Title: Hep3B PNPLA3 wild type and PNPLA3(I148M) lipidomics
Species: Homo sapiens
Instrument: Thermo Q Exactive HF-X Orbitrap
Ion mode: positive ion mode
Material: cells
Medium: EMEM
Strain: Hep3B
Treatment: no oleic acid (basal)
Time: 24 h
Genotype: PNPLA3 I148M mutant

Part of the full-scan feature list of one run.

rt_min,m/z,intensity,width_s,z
22.26,1396.2268,6.0e5,5,1
22.26,244.2138,5.8e5,12,-
22.26,424.3631,5.1e5,131,1
22.28,229.1950,9.8e5,5,-
22.28,1062.9428,7.8e5,9,1
22.29,722.6806,4.5e6,5,1
22.29,1401.3122,4.4e6,5,1
22.29,892.8685,3.6e6,5,1
22.29,619.6017,9.2e5,7,1
22.29,481.4433,5.6e5,34,-
22.29,1431.3287,5.5e5,6,-
22.30,1036.9262,2.7e6,5,1
22.30,1064.9570,2.3e6,9,1
22.30,1019.8955,8.8e5,4,1
22.30,753.6519,7.5e5,5,1
22.30,927.8339,7.3e5,5,1
22.33,1038.9408,4.5e6,6,1
22.33,993.8819,3.9e6,5,1
22.33,866.8528,3.7e6,4,1
22.33,1044.9527,1.6e6,4,1
22.33,593.5870,1.6e6,6,1
22.33,1453.3423,1.3e6,4,1
22.33,1009.8563,1.0e6,11,1
22.35,779.6673,1.6e6,5,1
22.35,1352.2923,8.5e5,8,-
22.36,795.6412,5.8e5,5,-
22.36,1432.2813,4.9e5,4,1
22.38,273.1846,1.1e6,57,-
22.38,1615.5251,1.0e6,7,1
22.38,403.2325,7.9e5,42,-
22.38,698.6640,5.2e5,4,-
22.39,1328.2175,4.8e6,6,1
22.39,419.3152,3.5e6,50,1
22.39,243.2107,2.9e6,5,-
22.39,1980.8429,2.4e6,6,1
22.39,257.2262,2.3e6,5,1
22.39,287.2730,2.1e6,5,1
22.39,259.2418,1.9e6,5,1
22.39,680.4798,1.7e6,52,-
22.39,215.1793,1.7e6,5,1
22.39,219.6495,1.6e6,4,-
22.39,1021.9663,1.5e6,5,1
22.39,391.2836,1.4e6,23,1
22.39,737.6959,1.4e6,4,1
22.39,203.1794,1.3e6,5,-
22.39,247.2418,1.3e6,5,1
22.39,233.2262,1.2e6,5,-
22.39,219.7610,1.2e6,4,-
22.39,219.5381,1.1e6,4,3
22.39,229.1950,1.1e6,5,-
22.39,313.2886,1.1e6,4,-
22.39,273.2574,1.1e6,5,-
22.39,201.1637,1.1e6,5,-
22.39,219.2105,9.5e5,6,3
22.39,217.1950,8.1e5,5,-
22.39,739.5724,7.6e5,27,1
22.39,219.6563,6.2e5,4,-
22.39,261.2575,6.2e5,6,-
22.39,675.6041,6.0e5,4,-
22.39,537.5061,5.9e5,42,-
22.39,245.2262,5.6e5,5,-
22.39,255.2105,5.6e5,4,-
22.39,219.7676,5.4e5,4,-
22.39,408.3682,5.2e5,191,-
22.39,205.1949,4.8e5,4,-
22.41,800.7270,4.7e6,5,1
22.41,338.3414,1.4e6,193,-
22.41,747.6603,1.0e6,181,-
22.41,367.2849,8.9e5,4,-
22.41,371.4357,8.0e5,4,-
22.41,1380.2959,7.1e5,4,-
22.41,1344.1949,6.1e5,4,1
22.41,214.3585,5.2e5,9,-
22.41,386.3776,4.8e5,6,-
22.41,716.6304,4.8e5,22,-
22.44,1012.9261,4.3e6,5,1
22.44,383.3668,1.7e6,8,1
22.44,707.6051,1.2e6,196,1
22.44,688.5203,6.3e5,135,-
22.45,689.6436,1.5e6,10,1
22.45,1363.2971,1.2e6,8,1
22.45,1337.2815,7.2e5,6,1
22.45,727.6706,5.4e5,40,-
22.45,971.7090,5.4e5,5,-
22.47,1018.9359,3.4e6,5,1
22.47,577.5185,1.6e6,5,1
22.47,565.5663,9.1e5,195,-
22.47,512.3006,7.4e5,157,-
22.47,1908.7920,6.2e5,5,1
22.47,1005.9525,5.9e5,9,-
22.47,214.3626,5.0e5,7,-
22.48,1029.9636,1.0e6,6,1
22.48,1028.9657,9.0e5,6,-
22.48,1881.7731,6.1e5,5,-
22.50,710.6806,1.2e6,6,1
22.50,717.6116,9.7e5,155,-
22.50,1377.3113,9.7e5,5,1
22.50,906.8847,6.4e5,6,1
22.50,579.5347,5.4e5,5,-
22.50,635.5981,5.4e5,5,-
22.51,992.9205,3.6e6,5,1
22.51,663.6285,3.0e6,7,1
22.51,957.8244,2.0e6,5,1
22.51,551.5031,1.4e6,5,1
22.51,802.7347,9.6e5,5,-
22.51,1630.5456,7.3e5,5,-
22.51,1403.3275,7.0e5,5,1
22.51,1856.7595,6.7e5,4,1
22.51,937.7884,4.9e5,4,-
22.53,1002.9427,4.6e6,12,1
22.53,760.5830,8.7e5,191,-
22.54,826.7431,5.7e6,5,1
22.56,1172.9584,7.1e5,6,1
22.56,880.8694,5.9e5,5,1
22.57,986.8843,5.0e5,34,-
22.61,1283.0691,1.0e6,6,1
22.62,998.8913,1.2e6,6,1
22.64,760.6897,7.0e5,11,-
22.67,750.7123,1.9e6,6,-
22.67,981.8836,7.1e5,10,1
22.68,1042.9750,2.0e6,6,1
22.70,1263.1869,1.2e6,6,1
22.70,947.9146,5.7e5,17,-
22.72,647.6340,6.9e5,7,1
22.73,920.9001,3.5e6,7,1
22.73,955.8665,5.6e5,6,1
22.76,1212.9896,1.9e6,6,1
22.76,1436.3104,1.9e6,6,1
22.76,1414.3308,6.4e5,4,1
22.78,894.8844,3.4e6,6,1
22.78,621.6190,1.6e6,6,1
22.78,1076.0150,8.9e5,6,1
22.78,780.7221,7.7e5,6,1
22.78,760.6753,7.2e5,8,-
22.78,243.2111,5.0e5,6,-
22.79,1066.9732,7.4e5,7,1
22.81,776.7276,2.3e6,6,1
22.81,1457.3745,1.7e6,6,1
22.81,751.7122,1.6e6,7,1
22.81,1483.3901,8.6e5,6,1
22.82,750.7122,2.0e6,7,-
22.84,290.2687,6.3e5,192,-
22.87,802.7428,1.5e6,6,1
22.87,1040.9573,8.1e5,5,1
22.87,1021.9125,7.6e5,13,1
22.88,1018.9632,3.3e6,14,1
22.90,995.8975,3.3e6,7,1
22.90,1046.9681,1.5e6,7,1
22.91,1011.8681,9.4e5,6,1
22.91,828.7573,5.5e5,6,1
22.93,760.6756,5.7e5,8,-
22.96,698.6807,1.5e6,6,1
22.96,1384.2817,1.2e6,6,1
22.96,663.6393,7.7e5,146,1
22.96,1362.3023,5.6e5,6,1
22.96,1645.5711,5.1e5,5,1
22.98,969.8822,3.3e6,7,1
22.98,1020.9519,1.5e6,7,1
22.98,986.8593,7.1e5,4,1
22.98,691.6608,6.2e5,7,1
23.01,1419.3584,5.2e5,6,1
23.05,738.7118,9.0e5,5,-
23.05,1030.9741,5.6e5,14,1
23.05,1459.3915,5.3e5,4,1
23.13,760.6895,7.5e5,30,-
23.14,1004.9575,2.5e6,7,1
23.17,1331.2498,1.9e6,6,1
23.19,1241.0207,1.1e6,6,1
23.22,778.7440,9.2e5,6,-
23.22,948.9295,6.6e5,9,1
23.24,978.9419,2.9e6,6,1
23.30,1044.9896,1.3e6,14,1
23.30,922.9151,1.2e6,6,1
23.30,546.2848,6.8e5,191,1
23.36,1492.3711,2.5e6,6,1
23.36,779.7397,1.2e6,7,1
23.36,808.7538,1.0e6,6,1
23.36,1104.0455,1.0e6,5,1
23.36,757.6839,9.8e5,7,1
23.36,1470.3959,8.1e5,5,1
23.36,773.6562,5.2e5,7,-
23.36,243.2110,5.0e5,6,-
23.39,1514.4378,9.2e5,6,1
23.41,1018.9731,6.6e6,8,1
23.41,1281.0517,4.9e6,5,1
23.41,778.7438,7.1e5,6,-
23.41,1513.4381,5.7e5,6,-
23.47,213.1095,5.1e5,158,-
23.48,760.6895,8.7e5,51,-
23.53,997.9128,8.4e5,6,1
23.61,1435.3902,2.1e6,6,1
23.61,760.6756,5.9e5,5,-
23.61,383.3669,5.6e5,6,1
23.61,726.7140,4.8e5,4,1
23.62,1475.4210,5.7e5,7,1
23.67,766.7429,5.8e5,7,1
23.71,1399.3117,6.5e5,7,1
23.88,234.0971,1.2e6,158,-
23.90,1047.0047,6.0e5,14,1
24.02,1543.4838,3.1e6,6,1
24.04,780.7584,2.5e6,6,1
24.16,1020.9877,1.0e6,8,1
24.25,567.4768,5.0e5,151,-
24.26,986.8829,5.2e5,119,-
24.36,1491.4527,5.3e6,5,1
24.36,754.7431,1.5e6,6,1
24.36,1496.4053,7.9e5,6,1
24.49,271.1514,1.8e6,159,-
24.64,760.6893,7.6e5,40,-
24.74,211.1328,7.6e5,159,-
24.77,369.3512,5.8e5,10,1
24.87,761.6972,5.0e5,97,-
24.98,504.0407,7.2e5,11,1
25.01,441.2973,5.2e5,147,-
25.02,213.0870,1.3e6,4,-
25.02,217.1045,1.1e6,209,-
25.04,226.9515,5.3e6,4,1
25.04,294.9389,1.4e6,5,-
25.04,362.9262,1.3e6,5,-
25.04,430.9138,1.2e6,5,-
25.04,242.9255,9.1e5,5,-
25.04,498.9012,6.3e5,5,-
25.04,356.9092,6.2e5,5,-
25.04,215.1252,5.8e5,104,-
25.04,424.8964,5.0e5,5,-
25.05,288.9220,1.4e6,5,-
25.05,249.1547,9.8e5,7,1
25.05,272.9443,9.1e5,5,-
25.05,220.9347,7.9e5,7,-
25.05,204.9571,5.5e5,5,-
25.05,340.9318,5.5e5,5,-
25.07,230.1238,1.7e6,7,1
25.07,265.1323,5.6e5,13,-
25.08,211.0927,5.4e5,10,-
25.13,758.5699,3.9e6,4,1
25.13,701.6193,2.7e6,4,1
25.13,786.6008,2.7e6,4,1
25.13,782.5693,1.9e6,4,-
25.13,706.5385,1.7e6,6,-
25.13,784.5846,1.3e6,4,1
25.13,746.5689,1.3e6,4,1
25.13,753.6136,1.0e6,3,1
25.13,261.0659,1.0e6,4,-
25.13,681.6509,8.8e5,4,1
25.13,776.5785,7.9e5,4,-
25.13,275.1177,6.7e5,4,-
25.13,526.4316,6.3e5,4,-
25.13,902.8174,5.6e5,4,1
25.13,570.4576,5.4e5,4,-
25.13,614.4842,4.8e5,4,-
25.15,246.1013,3.0e6,11,1
25.15,205.0748,6.4e5,14,1
25.16,285.2171,5.6e5,8,1
25.18,227.0702,4.2e6,15,1
25.20,316.0015,7.4e5,14,1
25.30,208.0393,1.9e6,27,1
25.95,732.5529,6.2e5,4,1
25.95,758.5690,5.0e5,4,1
